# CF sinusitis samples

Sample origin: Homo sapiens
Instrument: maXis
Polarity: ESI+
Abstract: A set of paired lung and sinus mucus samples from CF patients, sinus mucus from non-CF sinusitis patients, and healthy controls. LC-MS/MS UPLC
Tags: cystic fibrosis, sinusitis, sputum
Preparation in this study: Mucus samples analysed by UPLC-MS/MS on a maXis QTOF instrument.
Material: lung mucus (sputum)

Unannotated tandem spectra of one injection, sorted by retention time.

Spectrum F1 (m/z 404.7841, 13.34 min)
188.9162:53; 214.9181:60; 224.9097:50; 232.9304:81; 242.9537:49; 250.1157:57; 264.7419:48; 295.8776:50; 307.1951:49; 311.1914:51; 314.8604:47; 316.2392:49; 319.1962:50; 320.2012:50; 328.8665:56; 336.8763:47; 336.9055:63; 337.2075:64; 338.2131:66; 338.9090:76; 339.2177:53; 340.1425:50; 341.0350:50; 348.4099:55; 349.4065:52; 357.4091:48; 359.9419:48; 364.8671:62; 365.8714:100; 368.8772:62; 374.2003:82; 376.2874:47; 380.3596:59; 394.2593:50; 394.8641:54; 395.3072:47

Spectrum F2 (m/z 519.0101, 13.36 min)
232.9250:23; 254.0242:21; 258.9325:24; 282.9014:18; 342.9193:22; 347.1150:23; 358.8817:24; 369.0875:20; 374.9258:27; 395.4845:58; 404.4907:29; 407.2039:27; 416.8169:25; 424.4830:21; 424.9745:20; 442.4883:35; 443.8970:22; 444.1696:27; 444.8200:21; 449.3268:19; 451.4996:19; 451.9926:19; 470.0242:23; 474.8501:21; 476.8661:23; 478.8717:22; 480.4757:20; 480.5062:27; 489.3369:19; 489.4866:35; 498.4974:100; 499.1724:42; 507.4982:40; 508.0151:22; 514.5582:20; 517.2931:20

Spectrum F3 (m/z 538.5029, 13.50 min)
118.9692:7; 124.0786:7; 266.9160:8; 360.8524:7; 377.9724:8; 393.2602:9; 422.8560:8; 424.4766:7; 424.9745:10; 432.4825:8; 438.8046:10; 441.7821:8; 442.4901:28; 448.2938:7; 450.8214:8; 451.4907:22; 451.9997:11; 452.4929:7; 453.7333:7; 460.4987:7; 462.8634:7; 479.2681:10; 480.4883:30; 480.9922:10; 481.1215:7; 488.4656:7; 489.4866:10; 489.9839:8; 498.4972:100; 499.0086:18; 503.9459:9; 507.5052:30; 508.0122:8; 510.0177:8; 516.5048:7; 528.0123:7

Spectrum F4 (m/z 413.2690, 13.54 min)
145.9458:45; 223.0868:34; 224.8799:54; 234.9279:34; 244.8715:34; 252.9153:36; 256.8902:39; 271.9073:48; 277.8759:37; 285.3168:40; 291.8859:38; 292.9108:66; 295.8194:39; 312.9125:34; 316.8485:80; 320.8850:38; 325.2135:40; 328.8809:43; 330.3768:50; 332.6887:38; 334.8636:78; 335.8653:36; 336.8630:56; 351.8623:44; 352.3627:38; 354.8684:44; 358.8440:35; 365.8676:35; 368.8724:39; 368.9078:34; 370.8827:100; 371.8936:49; 372.8855:57; 375.8435:34; 386.9036:61; 388.2747:34

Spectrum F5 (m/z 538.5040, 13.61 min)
235.1262:9; 337.2819:12; 381.8126:11; 387.8836:10; 393.8958:12; 394.8641:11; 398.8406:14; 416.3985:11; 424.4720:24; 427.3327:11; 433.4763:26; 437.7672:11; 442.4900:44; 442.8703:12; 442.9737:12; 451.4944:23; 454.4712:11; 463.4417:10; 467.7918:11; 475.3245:12; 480.4190:10; 480.4867:25; 488.4876:12; 489.4857:22; 493.1303:11; 498.4420:11; 498.4936:100; 498.5590:14; 499.4935:10; 504.8130:15; 507.5038:78; 507.5809:11; 508.0121:12; 510.0148:12; 516.4967:10; 520.1033:10

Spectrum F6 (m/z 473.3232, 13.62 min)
200.0631:89; 202.0637:28; 213.0657:19; 214.0865:22; 254.9068:29; 266.1102:19; 267.1176:22; 282.8849:23; 285.0614:21; 287.2025:23; 292.9068:19; 293.8579:22; 294.8652:20; 298.3269:22; 301.1485:25; 318.8422:23; 330.9160:20; 331.2157:22; 336.8763:23; 337.8560:20; 338.8370:19; 339.2365:24; 348.8933:25; 359.1985:21; 359.8400:24; 368.8811:19; 379.3451:27; 388.9073:21; 394.2909:21; 399.4330:31; 400.2210:24; 416.4066:19; 417.2599:24; 430.9649:27; 432.8178:22; 473.3229:100

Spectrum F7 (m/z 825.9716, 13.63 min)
349.9052:21; 485.2424:19; 538.6844:19; 581.2547:30; 590.8276:35; 592.7206:29; 611.6985:20; 640.7061:15; 648.7864:24; 651.3691:25; 658.1779:19; 664.0266:49; 666.0487:7; 666.8245:33; 669.0516:27; 672.7425:26; 675.8898:31; 687.7014:26; 698.7786:15; 716.8013:30; 724.7516:18; 726.7300:16; 730.7271:26; 742.3665:26; 742.7569:15; 752.6666:29; 818.4043:11; 821.9722:10; 823.0281:11; 825.9741:100

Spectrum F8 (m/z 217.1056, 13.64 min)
106.9074:36; 107.9471:34; 114.9595:32; 123.9833:40; 124.0076:35; 127.1006:31; 128.9868:31; 132.0000:28; 134.9444:27; 140.9925:30; 143.9929:38; 146.0204:31; 147.9700:29; 156.0195:28; 156.9648:27; 158.0246:28; 161.9540:28; 162.9585:32; 164.9257:38; 166.9304:30; 170.9632:31; 174.9388:35; 176.9647:42; 180.9592:31; 181.1579:30; 182.8144:40; 182.9382:61; 191.9427:61; 192.9559:34; 193.0085:27; 193.9608:27; 199.9959:100; 200.9462:39; 201.9405:40; 202.0027:28; 212.9262:30

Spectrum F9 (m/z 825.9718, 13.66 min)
107.9698:16; 205.0898:27; 403.0368:24; 486.8702:22; 516.8360:17; 594.6894:13; 602.0306:11; 612.3534:21; 622.2574:24; 627.4362:12; 635.2119:20; 637.5414:7; 653.7026:5; 662.7298:21; 665.5968:19; 670.7979:19; 697.5638:24; 698.4472:8; 704.7624:18; 712.8691:9; 713.6982:16; 717.7393:8; 725.1428:22; 728.7272:14; 730.6948:22; 731.6526:18; 735.8360:8; 742.6593:23; 746.6401:12; 767.7398:15; 823.0227:18; 824.0447:21; 825.9672:100

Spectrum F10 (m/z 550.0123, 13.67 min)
115.9605:65; 116.9633:25; 133.9711:29; 134.9500:24; 134.9684:23; 193.9802:23; 395.4773:29; 396.9748:28; 407.8455:29; 420.8327:27; 435.3471:23; 451.1172:25; 457.8036:30; 463.7930:28; 464.8394:24; 469.9810:27; 472.0197:23; 480.4870:41; 480.9773:25; 481.9862:30; 498.2879:29; 498.4885:83; 498.9906:40; 500.4760:24; 507.5020:29; 507.8582:29; 508.0286:24; 508.9800:34; 510.0045:45; 513.4392:27; 519.0072:100; 519.5127:34; 527.0025:41; 527.9849:30; 537.0043:27; 537.4841:24

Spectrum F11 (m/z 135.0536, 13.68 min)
90.9594:42; 106.0675:100; 106.9630:49; 107.0764:48; 108.0815:31; 108.8546:28; 110.9745:36; 115.9646:52; 116.0010:49; 116.9377:49; 117.0580:34; 120.0839:86; 121.0871:52; 122.0936:47

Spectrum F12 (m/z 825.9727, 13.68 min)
427.2669:13; 430.8286:5; 576.6672:14; 595.4224:15; 612.7917:29; 619.4210:15; 619.6638:9; 624.7521:15; 631.4206:25; 644.0402:14; 653.6874:13; 664.6678:14; 665.3196:14; 667.2408:17; 679.7447:8; 683.6990:8; 684.6933:8; 698.6944:19; 705.0953:16; 712.6778:15; 713.7195:15; 718.6833:14; 736.6406:5; 743.7119:13; 745.0693:12; 774.7036:14; 822.0350:6; 823.0453:14; 825.9686:100

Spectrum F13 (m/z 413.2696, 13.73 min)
202.9571:35; 226.0962:35; 226.9019:34; 256.8806:47; 274.8998:60; 276.8881:30; 284.9001:40; 287.0878:30; 300.8898:44; 310.9192:47; 312.8867:31; 314.8468:35; 316.8560:64; 318.9026:31; 321.0350:32; 330.8918:31; 332.2242:31; 334.8615:62; 337.8962:39; 339.8232:35; 339.8782:36; 350.8769:56; 351.8757:37; 352.8798:47; 353.8814:51; 355.4365:43; 356.8788:31; 366.8847:30; 368.8928:49; 369.9037:39; 370.8790:100; 372.8620:55; 372.9093:31; 386.8946:39; 388.8859:30; 388.9269:42

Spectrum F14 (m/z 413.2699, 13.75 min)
95.0861:40; 113.9609:36; 147.9821:37; 153.0384:39; 180.1761:35; 199.9938:36; 223.0779:33; 259.8845:36; 262.8897:32; 262.9543:35; 264.8909:45; 281.8949:34; 286.8889:34; 295.2002:33; 295.8913:41; 299.8792:42; 303.8483:35; 308.3787:50; 308.8472:36; 310.9189:53; 314.8609:36; 315.8606:33; 331.2130:32; 350.8726:33; 352.8762:65; 360.2591:36; 364.2477:34; 365.3729:35; 366.8466:39; 368.8949:47; 369.8886:36; 370.8824:100; 371.3314:39; 371.9099:41; 384.8597:51; 388.2960:32

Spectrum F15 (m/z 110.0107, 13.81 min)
97.9878:100

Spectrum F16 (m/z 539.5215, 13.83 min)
211.1469:9; 376.9787:8; 386.4761:11; 395.9880:8; 398.4870:7; 401.3206:8; 424.4819:29; 424.9870:13; 438.5045:7; 442.4883:64; 442.9914:8; 444.8661:8; 446.7697:8; 451.4930:44; 456.8247:7; 460.4859:7; 465.9901:8; 478.8804:8; 480.4857:47; 480.9870:14; 489.4941:23; 493.4220:7; 498.4970:81; 499.0003:16; 499.4952:8; 500.0087:7; 500.8635:7; 503.3295:7; 507.5010:100; 508.0066:20; 508.5132:8; 510.0099:7; 511.0070:7; 516.5080:13; 520.0277:9; 528.5246:7

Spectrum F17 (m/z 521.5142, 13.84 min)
257.0305:24; 312.9634:31; 341.8661:27; 377.8177:25; 386.1961:22; 386.9709:27; 387.9973:27; 388.8955:27; 395.1924:25; 396.0008:26; 424.4969:58; 425.8372:26; 426.8433:22; 432.4783:25; 432.8385:23; 434.8904:27; 438.5003:23; 441.4893:27; 442.4921:100; 443.8845:24; 446.2062:30; 451.4968:31; 451.9915:44; 459.1311:27; 463.8175:26; 465.1784:26; 466.8497:37; 480.4821:34; 497.6085:23; 498.4984:90; 498.6796:26; 499.0080:84; 499.5015:23; 500.0058:48; 507.4984:66; 517.5059:25

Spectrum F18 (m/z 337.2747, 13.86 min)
140.9807:30; 168.9550:35; 170.9424:28; 196.9071:29; 216.9263:34; 224.9127:33; 244.9276:28; 248.8708:27; 249.9174:30; 250.9441:36; 254.8973:34; 255.8800:31; 258.8824:47; 266.9030:27; 272.9387:34; 276.9101:34; 277.9102:40; 278.9023:41; 278.9355:29; 280.8900:32; 281.8448:36; 282.9049:33; 286.9496:27; 290.9019:35; 292.9065:55; 294.9129:100; 296.8918:29; 296.9195:39; 303.1240:31; 305.9058:30; 308.9206:35; 310.9065:32; 312.9089:29; 312.9324:40; 313.9432:29; 314.2060:32

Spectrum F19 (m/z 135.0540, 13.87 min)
88.9530:39; 97.9307:35; 97.9600:100; 97.9957:51; 102.9304:50; 103.9404:30; 106.9654:58; 110.9409:15; 113.9566:40; 115.9689:44; 116.0868:18; 116.9317:70; 117.9295:34; 120.0832:39; 121.0907:76; 124.9224:34; 124.9759:52

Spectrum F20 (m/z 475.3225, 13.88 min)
113.0703:22; 157.0304:20; 189.0284:20; 200.0650:28; 209.0123:23; 247.0782:18; 268.1232:18; 270.1151:17; 274.8985:16; 277.8862:18; 290.8939:18; 303.1448:17; 304.8347:21; 311.1774:21; 312.8507:25; 325.8670:22; 327.1580:21; 331.2310:18; 338.8993:16; 339.0532:22; 343.8228:21; 352.3441:25; 368.8811:18; 389.3548:22; 395.8297:23; 403.3645:18; 405.8224:21; 414.8714:17; 416.0655:22; 428.8727:20; 429.8559:21; 443.8300:27; 445.0215:19; 457.9569:21; 473.3231:100; 475.3221:51

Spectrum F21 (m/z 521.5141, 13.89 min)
292.2328:25; 338.2548:33; 348.9453:28; 358.8591:26; 368.8677:32; 374.9605:26; 377.4619:25; 387.9502:31; 395.4842:58; 395.9881:46; 404.4883:27; 415.8707:27; 420.3144:31; 421.8785:33; 424.4756:77; 424.9704:29; 430.4981:26; 433.4951:29; 436.8516:26; 442.4913:59; 443.0086:27; 444.8284:26; 451.2144:35; 451.4976:45; 452.5006:29; 469.4505:28; 470.9912:34; 480.4808:27; 481.5145:31; 495.9052:34; 498.4972:50; 498.8453:29; 498.9930:57; 500.9926:30; 507.5040:100; 508.5042:27

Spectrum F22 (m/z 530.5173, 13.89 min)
270.9269:39; 306.9953:66; 358.8817:39; 366.9037:43; 385.8246:48; 388.8366:43; 392.9406:44; 395.8495:51; 404.4924:48; 414.9053:49; 424.4865:45; 433.4991:39; 434.0027:52; 434.5087:43; 442.4781:100; 442.9792:46; 444.8158:56; 450.3102:51; 451.4968:40; 452.5124:39; 453.7969:56; 455.0167:43; 460.9601:44; 462.4739:41; 463.4631:42; 464.0245:40; 472.7161:39; 488.5272:55; 489.8433:46; 498.4975:89; 498.6745:43; 509.9977:57; 510.5167:53; 519.0088:77; 519.1097:37; 519.5126:41

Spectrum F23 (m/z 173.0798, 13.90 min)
90.9810:25; 90.9883:31; 91.9358:31; 97.9701:21; 115.9582:28; 116.9289:25; 120.9309:24; 120.9506:45; 122.0211:37; 124.9780:34; 124.9936:23; 125.1071:27; 125.9343:36; 134.0936:23; 134.9445:60; 136.9409:29; 138.9550:100; 142.9321:28; 142.9821:43; 145.0815:32; 146.9574:23; 152.9523:29; 153.9581:17; 156.9649:44; 161.9895:18; 164.8695:24

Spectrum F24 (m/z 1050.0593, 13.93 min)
126.0549:13; 129.0538:100; 129.0759:22; 130.0568:42; 131.0346:11; 131.0597:15; 136.0086:7; 429.2314:13; 554.3397:23; 757.8516:10; 831.6375:16; 834.1130:24; 859.7115:16; 868.3343:5; 893.1041:12; 912.6043:14; 914.0778:21; 923.0228:14; 943.9883:16; 945.0158:9; 946.5092:6; 1003.1157:7; 1003.6642:8; 1004.0047:7; 1005.9703:15; 1006.2446:16; 1006.9852:14; 1007.5960:11; 1023.9095:8; 1023.9861:11; 1028.9849:9; 1048.0197:16

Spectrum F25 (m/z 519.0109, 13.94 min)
274.9414:43; 308.0538:47; 352.8448:62; 363.2457:42; 377.9337:58; 404.4911:89; 408.8228:49; 413.1964:44; 422.6965:47; 424.8416:43; 426.5226:48; 431.3368:57; 433.8411:54; 440.2190:43; 440.7871:45; 441.4977:56; 442.4896:100; 442.8745:50; 443.0110:49; 446.3660:53; 454.0046:58; 455.5070:55; 457.3395:65; 457.7908:54; 457.8188:42; 458.8067:45; 480.4833:51; 480.9840:54; 488.7031:48; 490.0107:47; 492.8828:44; 497.7860:50; 498.5014:86; 498.9939:54; 507.5135:78; 507.9792:51

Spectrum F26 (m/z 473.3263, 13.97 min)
147.1166:21; 200.0621:25; 201.0711:15; 202.0560:17; 213.0773:17; 267.1404:20; 268.1334:15; 293.9227:15; 301.1497:22; 302.9370:17; 312.9388:17; 313.3896:16; 313.8583:19; 336.1863:18; 340.8329:17; 341.8174:18; 348.8524:16; 352.8747:17; 353.1328:16; 360.8978:18; 361.7982:20; 362.3511:16; 368.8811:15; 370.8139:17; 370.8998:16; 376.0828:18; 379.8552:15; 391.3602:26; 391.9037:17; 394.8799:15; 399.8627:16; 408.3521:19; 410.8389:16; 411.8503:18; 430.8451:15; 473.3272:100

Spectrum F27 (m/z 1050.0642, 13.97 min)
129.0535:100; 165.0842:9; 423.2695:19; 429.2561:18; 467.8349:10; 505.5018:19; 622.9974:12; 764.6549:15; 834.3544:15; 836.1086:7; 838.2104:13; 840.6667:6; 841.1804:7; 853.3105:9; 865.8144:14; 888.6608:3; 909.6307:12; 922.0193:10; 928.5877:10; 930.9666:11; 944.8506:17; 944.9669:13; 956.4109:21; 1005.9733:33; 1006.0587:9; 1006.3835:5; 1006.9635:14; 1008.1014:6; 1009.5553:11; 1011.3077:4; 1023.9987:8; 1025.9866:4; 1030.9585:8

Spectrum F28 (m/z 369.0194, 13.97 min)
97.9957:48; 214.9143:56; 250.0590:52; 250.9473:48; 256.9891:53; 257.1614:53; 257.7553:52; 264.9006:49; 266.8921:100; 268.0356:57; 269.9189:51; 270.9236:49; 270.9826:66; 282.1489:50; 285.0177:58; 290.8769:75; 299.1948:50; 301.2213:64; 303.2305:57; 304.3519:50; 308.8880:57; 309.8553:71; 309.9043:55; 315.0441:51; 316.9190:60; 318.9951:63; 320.9031:49; 326.8557:58; 329.8798:49; 333.8841:61; 339.2235:48; 341.2469:75; 343.8856:64; 345.2321:59; 345.8961:51; 352.3665:58

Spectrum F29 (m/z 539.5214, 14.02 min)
95.0104:8; 303.0617:9; 356.1723:8; 380.0841:7; 395.4866:16; 396.0008:8; 404.4844:7; 407.3353:8; 409.8253:10; 424.4807:10; 428.8390:14; 429.7841:11; 433.9820:8; 442.4924:49; 450.7791:7; 451.3540:7; 451.4927:15; 452.8138:9; 458.8346:8; 460.4944:7; 463.3988:10; 464.7150:7; 480.4888:44; 488.5052:8; 489.4874:8; 490.0036:9; 498.4956:100; 499.0024:22; 500.9971:7; 502.0222:8; 507.5043:66; 508.0010:14; 508.4986:9; 510.0111:11; 516.5120:7; 520.0443:8
